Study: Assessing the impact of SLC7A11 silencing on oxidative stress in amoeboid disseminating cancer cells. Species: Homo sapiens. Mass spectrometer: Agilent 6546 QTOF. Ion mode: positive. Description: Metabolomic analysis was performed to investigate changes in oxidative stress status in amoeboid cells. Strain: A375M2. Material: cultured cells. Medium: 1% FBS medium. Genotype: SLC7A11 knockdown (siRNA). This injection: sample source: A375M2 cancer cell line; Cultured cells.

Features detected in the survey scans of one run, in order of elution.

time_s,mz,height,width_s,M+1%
608,301.112,1.5e4,5,-
608,471.057,1.5e4,6,-
608,144.064,1.1e4,8,-
608,458.153,9.5e3,4,-
608,290.137,9.0e3,5,-
608,112.111,8.5e3,4,-
608,295.094,7.9e3,4,-
608,183.148,7.5e3,5,-
608,493.039,7.4e3,5,-
608,113.070,6.6e3,4,-
608,818.845,6.4e3,5,-
608,818.941,6.2e3,8,-
608,158.116,6.1e3,4,-
608,653.331,5.9e3,4,-
609,251.101,1.4e4,5,-
609,819.142,1.2e4,8,-
609,334.114,1.1e4,6,-
609,819.044,1.1e4,10,-
609,910.160,7.2e3,9,-
609,909.713,7.1e3,6,106
609,1249.651,6.5e3,8,-
609,1023.554,6.2e3,7,69
609,879.461,5.4e3,5,-
610,857.166,2.7e4,8,142
610,779.880,2.5e4,7,-
610,190.179,2.4e4,5,-
610,1071.328,2.0e4,7,72
610,859.664,1.9e4,9,-
610,954.959,1.7e4,8,-
610,781.607,1.5e4,8,-
610,1071.202,1.5e4,8,166
610,857.062,1.4e4,7,34
610,781.787,1.3e4,5,-
610,1071.954,1.2e4,8,-
610,715.058,1.2e4,5,-
610,1224.516,1.2e4,8,-
610,142.158,1.1e4,4,-
610,716.471,1.1e4,9,-
610,1224.804,9.7e3,6,-
610,1074.454,9.6e3,9,-
610,909.936,9.4e3,7,-
610,819.238,9.4e3,7,-
610,659.902,8.9e3,7,-
610,861.864,8.5e3,10,-
610,972.065,8.2e3,7,-
610,1093.818,8.1e3,10,-
610,659.745,8.1e3,7,-
610,875.161,7.9e3,8,-
610,659.823,7.9e3,8,-
610,996.711,7.4e3,4,-
610,1076.694,7.3e3,5,77
610,1224.943,7.1e3,7,-
610,1076.945,6.5e3,9,-
610,744.767,6.4e3,5,-
610,953.186,6.4e3,6,-
610,877.059,6.4e3,10,-
610,1227.518,6.3e3,7,-
610,971.956,6.1e3,8,-
610,795.422,5.9e3,7,-
610,1077.074,5.8e3,9,-
610,878.755,5.8e3,8,-
610,783.419,5.7e3,10,-
610,879.354,5.5e3,9,-
610,933.933,5.4e3,8,-
610,799.144,5.4e3,7,-
610,1169.775,5.4e3,8,-
611,779.334,2.6e4,8,-
611,952.850,2.4e4,7,-
611,1071.453,2.3e4,9,-
611,1071.578,2.3e4,9,-
611,952.293,2.2e4,7,167
611,859.564,1.9e4,8,-
611,779.971,1.8e4,9,-
611,714.974,1.7e4,7,-
611,781.695,1.6e4,9,-
611,859.463,1.6e4,10,58
611,781.423,1.5e4,8,-
611,781.514,1.4e4,8,-
611,406.277,1.4e4,5,-
611,954.846,1.4e4,10,104
611,859.758,1.4e4,10,-
611,1224.373,1.3e4,8,-
611,857.866,1.2e4,10,-
611,955.288,1.2e4,7,-
611,859.366,1.1e4,8,108
611,1224.660,1.0e4,9,-
611,909.820,9.3e3,6,-
611,954.731,9.2e3,10,156
611,1093.448,9.1e3,9,-
611,1072.080,9.0e3,6,-
611,972.177,8.9e3,9,-
611,716.553,8.8e3,10,-
611,957.173,8.8e3,7,108
611,781.332,8.7e3,10,-
611,795.510,8.6e3,10,-
611,1093.321,8.5e3,7,88
611,861.660,8.5e3,10,-
611,861.761,8.5e3,9,-
611,861.561,8.3e3,6,80
611,783.511,8.3e3,6,-
